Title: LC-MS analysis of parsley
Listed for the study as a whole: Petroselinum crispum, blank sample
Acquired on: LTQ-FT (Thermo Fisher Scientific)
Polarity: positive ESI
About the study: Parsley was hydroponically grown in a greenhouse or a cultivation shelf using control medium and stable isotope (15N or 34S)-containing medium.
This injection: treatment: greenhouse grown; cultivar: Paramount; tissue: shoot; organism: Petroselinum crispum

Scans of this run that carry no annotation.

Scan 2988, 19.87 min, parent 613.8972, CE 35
m/z	Relative
568.7199	999
421.4744	911
332.7438	859
271.1156	625
437.2422	568
376.0430	562
433.8621	539
567.3582	535
353.0288	509
484.3165	452
449.2723	421
485.0872	364
596.7778	335
494.7258	333

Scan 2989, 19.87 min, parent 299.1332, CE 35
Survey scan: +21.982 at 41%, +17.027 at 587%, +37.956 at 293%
m/z	Relative
283.0492	999
281.0399	822
136.8472	398
297.0390	341
100.9139	250
258.0042	197
263.1282	189
252.8141	96
255.1345	71
283.9569	69
251.0473	68
178.9406	61
209.0540	60
257.0178	53
271.3299	42
272.1666	37
229.1313	32
276.7168	30
210.8473	30
234.9364	26
119.0997	24

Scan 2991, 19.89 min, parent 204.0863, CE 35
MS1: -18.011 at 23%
m/z	Relative
186.0117	999
167.9989	993
59.8926	842
144.9617	659
113.9918	573
126.0164	495
186.9548	328
163.0058	307
155.9227	223
144.0298	222
138.0321	219
96.0182	183
84.9737	144
162.0612	112
84.0903	106
149.9474	92
127.0697	71
82.9834	70
158.0163	61
96.9875	46
180.9296	44
175.9813	35
110.0709	27
107.9461	21
168.8643	21
133.0997	20

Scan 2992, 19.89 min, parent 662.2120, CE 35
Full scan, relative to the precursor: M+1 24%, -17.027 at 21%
m/z	Relative
479.0702	999
304.9719	892
287.1218	397
322.8513	373
608.5561	202
450.8854	197
478.4537	116
415.2851	87
626.6979	83
432.8454	82
590.5720	79
414.6610	76
495.9551	65
333.1574	64
299.0223	63
259.2017	62
442.9156	61
554.8714	60
388.9250	55
450.1129	45
269.0134	43
431.8622	39
241.0681	38
573.1629	36
540.0491	34
284.8657	34
315.0714	33
477.5307	29

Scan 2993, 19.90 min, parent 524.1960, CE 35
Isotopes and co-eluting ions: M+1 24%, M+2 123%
m/z	Relative
182.0994	999
164.8965	281
183.2076	191
303.7805	143
428.0930	140
362.7518	130
464.3073	113
374.0562	105
336.1437	104
346.1923	90
506.0191	87
465.7246	82
352.2932	79
350.2901	77
364.3067	65
380.8642	60
413.8746	59
323.3462	51
260.0444	48
334.1161	40
408.9325	40
391.0515	40
421.0958	26

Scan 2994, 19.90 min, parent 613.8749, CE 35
m/z	Relative
595.7010	999
597.1335	642
527.7878	468
409.0710	425
353.0253	319

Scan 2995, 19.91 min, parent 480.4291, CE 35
m/z	Relative
181.9820	999
164.9229	161
147.0163	31

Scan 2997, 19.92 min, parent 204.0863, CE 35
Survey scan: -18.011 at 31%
m/z	Relative
186.0121	999
168.0285	954
144.9527	766
114.0251	665
125.9955	392
186.9924	367
162.9301	250
156.0851	249
137.9476	236
95.9867	210
143.9635	201
84.8979	179
161.8820	92
158.0430	80
83.8828	70
126.8879	58
149.9487	53
98.9690	39
146.9436	34
176.0358	34
109.9928	24
96.9024	22
97.9053	21

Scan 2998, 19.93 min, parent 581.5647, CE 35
m/z	Relative
419.2766	999
452.0132	995
400.0444	950
357.9532	689
447.4584	470
565.3527	442
335.7710	352
406.7982	291
324.2536	272
491.0170	272
434.9842	212
521.8583	192

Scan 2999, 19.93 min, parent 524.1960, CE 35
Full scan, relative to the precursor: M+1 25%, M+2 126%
m/z	Relative
182.1125	999
396.9594	343
444.9645	319
428.1233	263
183.1098	164
420.0176	140
184.1497	137
517.2242	131
164.9960	117
491.0211	116
407.1368	116
349.8312	112
363.3325	84
382.1929	67
392.3829	57
273.8853	52
380.0485	42
351.8920	38

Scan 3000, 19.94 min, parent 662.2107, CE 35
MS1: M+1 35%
m/z	Relative
478.9045	999
304.9869	660
287.0570	554
450.8587	317
323.1991	199
268.9607	160
258.9772	108
239.0093	94
432.9655	90
302.9610	87
332.9786	85
415.1118	68
591.1885	61
461.0401	58
609.0203	53
590.5191	51
460.2712	47
388.9331	45
240.9754	44
625.6293	44
223.1823	43
496.1374	41
644.5128	35
443.0552	34
570.5781	32
188.7823	29
504.3292	28
607.9365	26

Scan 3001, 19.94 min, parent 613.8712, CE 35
m/z	Relative
595.1868	999
357.1358	882
518.8973	838
494.3428	625
270.2880	593
433.1183	567
596.3649	481
484.2843	423
532.5212	337
568.2156	220

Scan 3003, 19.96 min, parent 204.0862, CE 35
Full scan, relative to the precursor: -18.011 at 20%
m/z	Relative
168.0704	999
59.9485	988
186.0039	875
144.9318	657
113.9481	651
126.0394	487
186.9373	370
156.0545	300
84.9502	255
163.0042	245
137.9940	215
144.0325	192
95.8756	182
126.9059	132
149.9458	117
162.1112	97
180.8920	74
83.8934	68
158.1059	64
176.0009	48
107.8700	33
98.9133	31
96.9932	30
160.0642	23
169.0405	21

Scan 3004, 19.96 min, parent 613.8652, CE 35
m/z	Relative
577.1524	999
593.7332	681
484.3476	588
356.9984	488
525.1429	437
420.9025	297
451.2936	262
596.9714	164

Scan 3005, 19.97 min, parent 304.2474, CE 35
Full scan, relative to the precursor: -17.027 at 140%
m/z	Relative
286.3213	999
287.1455	123
263.0524	96
258.1439	89
275.8842	72
198.8528	59
215.0943	45
203.0077	44
259.0894	41
271.8998	31
161.2037	30
129.9060	27
262.2242	25
280.9504	22

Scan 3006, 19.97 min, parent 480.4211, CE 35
m/z	Relative
182.1067	999
165.0369	181
147.0616	35

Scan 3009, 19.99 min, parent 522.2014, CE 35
m/z	Relative
324.9227	999
181.9724	530
504.1213	334
505.0598	268
393.0229	89
340.4119	79
384.0275	79
499.1546	66
165.1094	64
288.9302	51
485.2922	42
388.2709	36
487.2257	34

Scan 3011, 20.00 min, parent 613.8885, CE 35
m/z	Relative
357.2136	999
270.0969	980
597.4885	779
469.1349	553
596.7702	436
481.3217	355
369.0322	294
466.1299	293
433.7545	254
484.2064	253
595.3340	215
479.9670	192

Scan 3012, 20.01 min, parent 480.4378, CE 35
m/z	Relative
182.0535	999
165.0223	159
147.0860	32
135.9494	20

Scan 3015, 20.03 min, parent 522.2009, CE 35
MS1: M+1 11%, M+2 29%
m/z	Relative
324.9384	999
342.8500	987
342.2477	333
182.0800	236
486.9819	172
504.7488	115
341.3948	91
162.9996	89
503.9727	81
340.0225	66
393.1172	57
485.7579	56
503.1215	55
305.0023	35
468.1542	35
336.8333	28
424.3039	26
392.2907	24

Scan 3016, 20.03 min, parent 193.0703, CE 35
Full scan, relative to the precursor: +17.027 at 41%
m/z	Relative
146.8479	999
156.9376	557
174.8627	203
164.9345	90
129.0053	63
162.9640	40
138.9569	40
148.0352	22

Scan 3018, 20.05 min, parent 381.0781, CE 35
m/z	Relative
362.9830	999
319.0663	612
290.8964	472
219.0414	458
201.1015	438
344.7596	319
321.0253	310
351.0640	212
284.8867	198
353.0498	179
316.3259	167
265.2100	159
288.9847	141
335.0776	130
275.1280	124
252.3155	100
326.9019	97
365.1654	83
247.1684	80
346.1767	76
250.1467	76
205.2098	75
301.0565	75
340.1560	58
342.9946	58
251.2267	55
233.9996	52
183.9797	51

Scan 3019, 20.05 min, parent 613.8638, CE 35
m/z	Relative
573.2734	999
403.7465	885
597.2507	659
364.1516	484
354.1346	415
288.1707	345
430.9376	343
287.0070	321

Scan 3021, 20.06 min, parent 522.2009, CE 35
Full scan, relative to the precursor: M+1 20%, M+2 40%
m/z	Relative
342.3848	999
324.9473	812
342.9968	551
162.9593	130
504.4969	124
503.7475	112
182.0733	85
164.9241	37
288.9707	32
502.1386	31
486.1248	25
359.9124	23

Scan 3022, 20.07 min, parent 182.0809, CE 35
m/z	Relative
164.9566	999
136.0844	247

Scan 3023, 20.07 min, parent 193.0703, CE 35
m/z	Relative
156.9307	999
174.8538	374
164.9141	195
128.9570	154
138.9625	99
162.9613	72
176.0081	60
164.0768	37
94.9514	29
119.0448	26
117.0355	24
132.9556	23
135.0535	21

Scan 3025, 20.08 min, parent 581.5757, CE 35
m/z	Relative
520.1823	999
562.9072	846
326.2067	734
442.2109	730
436.1801	707
564.0358	677
538.1290	673
420.2772	534
255.9224	505
477.1066	476
449.1359	476
415.1775	448
338.9987	276
298.9569	218

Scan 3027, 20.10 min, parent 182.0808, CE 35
m/z	Relative
164.9538	999
136.0860	248

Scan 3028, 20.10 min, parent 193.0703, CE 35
m/z	Relative
146.8703	999
156.8340	609
174.8785	215
164.9578	106
128.9922	80
162.8703	43
138.9306	37
137.0856	35
164.0914	33
148.0872	22

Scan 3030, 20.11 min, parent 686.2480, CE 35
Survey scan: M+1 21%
m/z	Relative
325.0309	999
524.0823	727
523.4819	208
431.2534	111
343.2464	107
271.0025	90
343.9662	55
429.8691	52
342.1848	48
467.9030	36
355.2362	35
340.1852	28
602.7328	27
584.3297	26
429.2299	25
486.7223	23
